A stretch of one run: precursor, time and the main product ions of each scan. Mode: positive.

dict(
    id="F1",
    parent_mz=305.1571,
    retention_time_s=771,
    mz_values=np.array([169.9794,303.1334,303.1602,305.1564]),
    intensity_values=np.array([8,6,6,100])
)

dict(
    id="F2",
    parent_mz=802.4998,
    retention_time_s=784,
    mz_values=np.array([155.0653,199.0920,216.0963,236.1056,243.1148,271.1542,278.2169,288.2042,312.2917,337.2461,391.1987,470.8233,479.2466,507.2864,507.9692,549.5898,551.3400,568.3016,669.3853,669.4275,795.9323,798.5543,798.6064,798.7040,799.5160,799.5396,800.4875,802.4951]),
    intensity_values=np.array([3,5,2,2,3,4,4,3,2,2,3,2,3,3,3,3,2,4,3,6,3,8,3,2,4,5,3,100])
)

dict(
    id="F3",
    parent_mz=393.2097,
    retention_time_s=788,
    mz_values=np.array([90.9668,90.9809,226.0748,226.9388,319.1407,329.1689,390.7342,391.1502]),
    intensity_values=np.array([31,94,100,31,31,50,67,52])
)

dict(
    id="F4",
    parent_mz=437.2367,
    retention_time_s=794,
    mz_values=np.array([107.9618,133.0851,237.9264,337.1391,361.2459,370.9893,406.2539,434.2756,434.7547,435.2563,437.2348]),
    intensity_values=np.array([8,4,4,7,6,3,4,14,8,7,100])
)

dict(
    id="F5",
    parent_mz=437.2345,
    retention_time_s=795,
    mz_values=np.array([133.0858,162.9948,163.0304,215.9980,227.1273,283.1758,315.7135,368.8875,390.8114,434.2454,434.7609,435.1528,435.2509,435.6625,437.2295]),
    intensity_values=np.array([5,5,4,4,5,4,4,5,4,6,4,5,10,4,100])
)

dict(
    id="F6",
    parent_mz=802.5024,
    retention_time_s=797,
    mz_values=np.array([133.0819,155.0660,156.0709,184.8956,199.0909,232.0957,246.0997,259.1255,269.2451,271.1437,273.1718,278.2173,287.1654,375.1967,463.1858,523.2664,551.2980,598.3561,610.3453,669.4189,670.4282,692.4835,729.4085,798.5522,799.5267,800.5724,800.6276,802.4958]),
    intensity_values=np.array([4,5,3,3,7,3,4,2,2,4,2,3,4,4,3,4,4,3,3,4,7,3,3,11,6,3,3,100])
)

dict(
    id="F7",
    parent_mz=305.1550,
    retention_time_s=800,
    mz_values=np.array([188.1015,303.1417]),
    intensity_values=np.array([73,100])
)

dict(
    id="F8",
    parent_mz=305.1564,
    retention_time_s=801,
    mz_values=np.array([90.9860,113.0559,162.9965,186.9899,275.9135,303.1387,305.1575]),
    intensity_values=np.array([4,3,3,2,5,4,100])
)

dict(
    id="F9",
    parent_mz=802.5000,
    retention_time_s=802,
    mz_values=np.array([171.0621,199.0920,215.0888,233.1871,243.1234,246.1032,271.1472,271.2613,287.1421,303.1378,315.1792,347.1685,360.7477,375.2099,463.2469,479.2265,523.2936,567.3035,669.3831,670.4097,730.4058,781.5231,798.5380,799.0635,799.5222,799.9990,800.7040,802.4982]),
    intensity_values=np.array([6,5,7,3,3,5,3,3,4,10,3,2,3,3,5,3,3,4,3,3,4,3,6,4,4,3,2,100])
)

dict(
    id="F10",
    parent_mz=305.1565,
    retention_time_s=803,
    mz_values=np.array([139.0550,212.2369,303.1387,305.1574]),
    intensity_values=np.array([5,5,13,100])
)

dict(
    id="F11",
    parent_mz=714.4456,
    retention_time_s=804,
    mz_values=np.array([133.0839,171.0601,199.0876,216.0957,243.1190,259.1130,271.1513,287.1448,331.1723,375.1997,435.2161,463.2527,479.2461,710.4989,711.4163,711.5019,714.4483]),
    intensity_values=np.array([2,2,3,2,3,2,2,5,2,2,2,2,4,2,2,6,100])
)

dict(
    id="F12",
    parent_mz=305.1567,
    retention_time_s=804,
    mz_values=np.array([122.0185,303.1374,305.1598]),
    intensity_values=np.array([10,25,100])
)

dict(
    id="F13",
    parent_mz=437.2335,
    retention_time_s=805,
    mz_values=np.array([127.0315,230.9846,233.0730,266.9169,270.0344,298.9699,346.7981,354.9866,434.2518,434.7257,435.1826,435.2126,435.2655,437.2318]),
    intensity_values=np.array([7,8,5,6,7,7,9,10,12,10,14,19,12,100])
)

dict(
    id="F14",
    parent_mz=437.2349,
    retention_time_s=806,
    mz_values=np.array([103.9487,129.9794,198.9984,268.0006,303.0330,377.2299,388.8552,393.3257,434.2559,434.7547,434.9865,435.2128,435.2636,437.2350]),
    intensity_values=np.array([6,6,3,6,7,4,5,6,6,9,4,9,25,100])
)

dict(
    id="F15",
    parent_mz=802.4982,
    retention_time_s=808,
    mz_values=np.array([123.0658,134.0761,199.0885,277.2066,287.1483,318.1523,331.1666,375.1951,391.1743,435.2080,463.2588,486.2772,564.6992,567.2856,595.3323,669.4038,671.4286,689.0246,714.4488,729.4303,743.4030,798.5377,798.9250,799.4722,799.5328,799.5823,800.4490,802.4980]),
    intensity_values=np.array([2,2,3,3,3,3,2,8,2,3,4,2,2,3,2,7,2,2,2,2,3,8,2,3,3,2,2,100])
)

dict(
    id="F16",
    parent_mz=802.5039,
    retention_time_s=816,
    mz_values=np.array([155.0635,165.0851,177.1103,199.0875,201.0799,215.0885,229.0082,233.1915,278.2224,287.1471,298.9763,331.1751,359.2465,375.3179,419.2268,450.2987,463.2538,479.2520,551.3128,552.3799,567.3138,595.3241,669.4146,729.3933,798.5539,798.6380,799.5425,802.4998]),
    intensity_values=np.array([2,2,3,2,2,3,2,3,2,2,2,2,2,2,2,2,3,5,4,2,3,2,9,4,9,3,4,100])
)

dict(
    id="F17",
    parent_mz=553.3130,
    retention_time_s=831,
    mz_values=np.array([133.0834,216.9180,256.9311,277.0722,289.1750,293.1362,298.9682,299.0560,389.1406,437.0056,445.0663,493.3141,500.3004,522.8135,546.8034,550.6307,551.0245,551.3226,551.6377,553.3184]),
    intensity_values=np.array([7,9,4,4,6,5,3,4,6,5,3,3,5,11,3,12,3,34,3,100])
)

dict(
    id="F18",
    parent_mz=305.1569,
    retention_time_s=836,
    mz_values=np.array([80.9445,220.9552,303.1348,303.2531,305.1570]),
    intensity_values=np.array([6,4,14,5,100])
)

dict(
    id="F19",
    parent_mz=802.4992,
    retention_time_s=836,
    mz_values=np.array([89.0556,149.1009,155.0655,227.1239,243.1197,245.0774,257.1349,278.2181,279.2217,284.9099,331.1753,375.1941,435.2225,436.2276,463.2516,464.2484,479.2501,500.3038,537.3456,551.2931,669.4142,670.4290,729.3997,798.4316,798.5372,799.5339,800.4805,802.4991]),
    intensity_values=np.array([3,3,3,4,7,2,4,4,2,3,5,2,3,2,3,2,2,2,3,3,6,3,3,2,8,5,2,100])
)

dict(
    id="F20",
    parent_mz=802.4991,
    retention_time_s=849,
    mz_values=np.array([89.0580,155.0645,172.0726,175.1353,199.0912,215.0868,227.1173,243.1128,276.1136,278.2204,287.1460,331.1748,366.2755,435.2180,436.2295,463.2560,508.2990,551.3085,567.3059,569.3047,669.4214,670.4210,729.4237,730.3939,798.5455,799.5413,800.5466,802.5021]),
    intensity_values=np.array([4,3,2,4,3,2,2,4,4,4,3,3,2,2,2,2,2,5,6,2,8,2,6,3,8,5,3,100])
)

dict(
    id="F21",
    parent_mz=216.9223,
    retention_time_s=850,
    mz_values=np.array([80.9473,173.9915,174.0090,199.1082]),
    intensity_values=np.array([62,78,100,84])
)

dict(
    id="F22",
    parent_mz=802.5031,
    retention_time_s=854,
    mz_values=np.array([89.0567,171.0611,213.1017,216.9235,218.0798,226.9537,227.1269,232.0973,243.1223,244.1268,245.0953,276.0989,287.1477,331.1930,347.1662,375.1992,463.2553,551.3019,567.2983,568.3116,624.8615,669.4163,670.4485,690.3896,798.5437,799.5530,800.5462,802.4995]),
    intensity_values=np.array([3,2,1,2,1,1,2,1,1,2,2,1,2,1,1,3,2,2,2,3,1,4,2,2,7,3,2,100])
)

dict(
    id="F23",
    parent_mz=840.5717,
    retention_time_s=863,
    mz_values=np.array([87.0399,89.0539,133.0826,135.0791,158.9610,165.0876,175.0892,177.1097,199.0918,216.0944,233.1889,234.1911,259.2018,265.1632,276.1109,277.2162,278.2247,311.2899,362.9158,463.2516,479.2544,669.4122,713.4470,714.4510,817.6306,823.5445,824.5370,840.5764]),
    intensity_values=np.array([15,18,41,14,10,7,6,32,19,7,42,7,7,7,7,14,7,14,6,8,14,21,10,8,7,19,17,100])
)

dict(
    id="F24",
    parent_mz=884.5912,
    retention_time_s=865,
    mz_values=np.array([89.0562,91.0717,129.0611,133.0820,134.0840,147.0791,154.9917,221.1379,233.1898,250.0242,272.9839,274.1303,277.2119,278.2256,309.1878,319.2311,321.2367,454.8538,473.1495,626.3986,663.2316,713.4583,714.4515,752.0677,757.4832,758.4782,867.5719,884.5961]),
    intensity_values=np.array([21,4,6,10,5,8,5,6,18,4,5,5,9,6,5,4,6,5,4,5,4,17,9,4,10,10,6,100])
)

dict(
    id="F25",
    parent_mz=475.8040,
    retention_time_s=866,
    mz_values=np.array([89.0557,93.0683,107.0669,113.1322,122.0516,133.0848,148.0745,165.1080,196.1062,233.1915,259.1968,265.1595,276.1586,298.1736,305.1593,371.2260,407.2097,409.2535,409.3419,411.2325,420.2406,435.2165,459.2822,464.8188,465.3107,467.2935,473.3337,475.8057]),
    intensity_values=np.array([100,24,24,24,21,89,21,20,30,26,31,24,26,38,19,19,31,21,19,57,23,19,19,19,63,51,40,31])
)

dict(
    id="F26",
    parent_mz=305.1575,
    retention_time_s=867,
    mz_values=np.array([91.0516,188.0639,212.2363,303.1382,305.1593]),
    intensity_values=np.array([5,5,10,35,100])
)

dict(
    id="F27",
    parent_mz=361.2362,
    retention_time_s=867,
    mz_values=np.array([80.9440,90.9751,133.0861,158.9473,158.9679,160.0327,173.0901,185.0552,222.9475,226.9529,305.1556,359.1811,359.2285,361.2386]),
    intensity_values=np.array([9,8,6,4,9,7,7,8,8,19,5,5,11,100])
)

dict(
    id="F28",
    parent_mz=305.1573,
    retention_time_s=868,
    mz_values=np.array([138.9045,212.2372,267.1345,303.0987,303.1398,305.1559]),
    intensity_values=np.array([3,4,4,3,10,100])
)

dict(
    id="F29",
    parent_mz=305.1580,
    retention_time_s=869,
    mz_values=np.array([303.1356,305.1565]),
    intensity_values=np.array([6,100])
)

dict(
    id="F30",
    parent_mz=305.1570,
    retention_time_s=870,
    mz_values=np.array([212.2390,236.9751,303.1442,305.1569]),
    intensity_values=np.array([16,4,20,100])
)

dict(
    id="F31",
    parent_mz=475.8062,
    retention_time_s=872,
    mz_values=np.array([93.0705,113.1286,121.0613,130.0727,175.0972,177.0990,183.0971,184.0674,215.0887,226.9473,233.1994,265.1612,276.1543,277.2173,299.1789,315.2096,353.2043,405.2651,408.7550,409.2347,411.2223,459.2848,464.8190,465.3108,466.3157,467.2686,467.8171,473.2792]),
    intensity_values=np.array([38,37,100,29,41,53,30,29,32,48,39,37,33,47,56,37,29,31,38,30,56,100,76,62,30,48,54,29])
)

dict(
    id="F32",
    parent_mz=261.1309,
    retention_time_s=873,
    mz_values=np.array([215.1246,261.1323]),
    intensity_values=np.array([10,100])
)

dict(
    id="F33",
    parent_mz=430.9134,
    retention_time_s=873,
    mz_values=np.array([87.0405,89.0555,90.9729,121.0624,131.0668,133.0829,158.9650,165.0900,177.1229,209.1176,226.7781,226.9509,233.1911,265.1645,271.1514,294.9430,314.9427,323.3057,325.9953,362.1995,362.9313,367.1924,371.2625,415.2520,415.3070,416.2617,428.2313,429.2886]),
    intensity_values=np.array([7,4,19,4,6,4,24,4,7,5,4,100,5,7,5,4,4,4,4,6,4,6,6,17,5,5,9,5])
)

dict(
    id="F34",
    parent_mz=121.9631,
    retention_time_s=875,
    mz_values=np.array([105.0649,121.9643]),
    intensity_values=np.array([4,100])
)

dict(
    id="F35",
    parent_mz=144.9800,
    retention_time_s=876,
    mz_values=np.array([121.9634,123.9617,131.9593,144.9800]),
    intensity_values=np.array([100,17,13,72])
)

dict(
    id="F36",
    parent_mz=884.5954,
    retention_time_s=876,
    mz_values=np.array([89.0555,90.9752,107.0588,117.0912,119.0829,121.0620,133.0865,135.0765,147.0806,150.0670,158.9639,165.0876,184.1150,202.1039,211.1317,226.9478,233.1891,234.1934,242.9297,252.8776,277.2163,278.2215,410.8550,608.8986,818.4711,867.5736,868.5675,884.5951]),
    intensity_values=np.array([23,5,4,4,7,10,12,7,10,6,7,6,5,4,7,8,39,13,5,5,23,4,5,6,6,10,6,100])
)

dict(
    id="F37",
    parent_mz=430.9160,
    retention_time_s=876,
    mz_values=np.array([90.9727,113.1368,158.9624,162.0405,162.9856,184.8824,226.9497,228.2307,228.9623,294.9580,296.9503,326.7082,362.9345,363.9387,375.1880,415.2585,421.2623,428.2290,428.7358,429.2463]),
    intensity_values=np.array([26,4,12,4,5,4,100,3,5,7,5,5,6,3,5,22,5,8,9,4])
)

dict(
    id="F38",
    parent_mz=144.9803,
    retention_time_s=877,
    mz_values=np.array([121.9636,123.9619,131.9587,144.9800]),
    intensity_values=np.array([100,17,14,85])
)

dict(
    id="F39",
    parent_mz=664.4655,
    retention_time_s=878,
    mz_values=np.array([87.0413,89.0564,90.0585,93.0636,121.0627,133.0838,135.0770,147.0765,149.0966,150.0682,165.0892,177.1153,209.1116,217.1825,221.1390,226.9524,233.1917,234.1936,259.2096,275.2370,277.2172,278.2163,321.2443,353.2162,535.3120,647.4391,648.4466,664.4681]),
    intensity_values=np.array([3,9,2,2,6,15,2,5,3,2,3,3,3,1,3,2,12,2,2,2,12,2,2,1,2,13,5,100])
)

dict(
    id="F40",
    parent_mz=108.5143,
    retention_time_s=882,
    mz_values=np.array([87.0003,90.9436,96.0062,98.0111,100.0105,105.0089]),
    intensity_values=np.array([83,29,100,38,90,31])
)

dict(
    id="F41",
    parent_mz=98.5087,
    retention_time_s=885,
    mz_values=np.array([86.0008,87.0002,96.0053,96.0801,96.1327,97.0050]),
    intensity_values=np.array([19,100,60,13,6,32])
)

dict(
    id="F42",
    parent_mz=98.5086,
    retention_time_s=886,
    mz_values=np.array([77.9940,86.0201,87.0011,89.9362,96.0049,97.0035]),
    intensity_values=np.array([17,8,100,11,73,20])
)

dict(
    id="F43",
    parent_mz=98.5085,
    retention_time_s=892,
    mz_values=np.array([85.9995,87.0000,87.9445,87.9982,88.9846,90.8682,95.0084,96.0055]),
    intensity_values=np.array([6,100,9,6,6,6,13,94])
)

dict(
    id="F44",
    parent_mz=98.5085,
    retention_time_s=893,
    mz_values=np.array([87.0001,88.0068,88.9493,90.9429,95.0079,96.0057]),
    intensity_values=np.array([100,9,5,8,6,67])
)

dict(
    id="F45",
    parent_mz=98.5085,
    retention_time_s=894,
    mz_values=np.array([77.9935,81.9951,86.0036,86.9989,90.9445,95.0060,96.0048]),
    intensity_values=np.array([6,7,15,100,14,12,50])
)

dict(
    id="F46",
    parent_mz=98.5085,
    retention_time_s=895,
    mz_values=np.array([77.9953,86.0030,87.0002,88.0031,90.9438,92.9457,96.0053]),
    intensity_values=np.array([9,23,100,5,6,3,66])
)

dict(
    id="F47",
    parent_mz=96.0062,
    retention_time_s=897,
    mz_values=np.array([77.9966,86.0032,87.0005,87.9992,90.9448,96.0063]),
    intensity_values=np.array([12,7,100,4,4,35])
)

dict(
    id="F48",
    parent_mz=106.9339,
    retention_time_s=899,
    mz_values=np.array([77.9963,82.9339,86.0026,86.9999,88.0011,88.9988,89.9370,90.9416,91.9447,96.0057,97.0073,98.0099,99.0024,100.9422]),
    intensity_values=np.array([11,5,43,90,11,13,13,12,6,100,14,9,10,8])
)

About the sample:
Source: Citrus sinensis
Mass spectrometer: maXis 4G
Sample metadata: extract: ethanol (100%); material: leaf
Title: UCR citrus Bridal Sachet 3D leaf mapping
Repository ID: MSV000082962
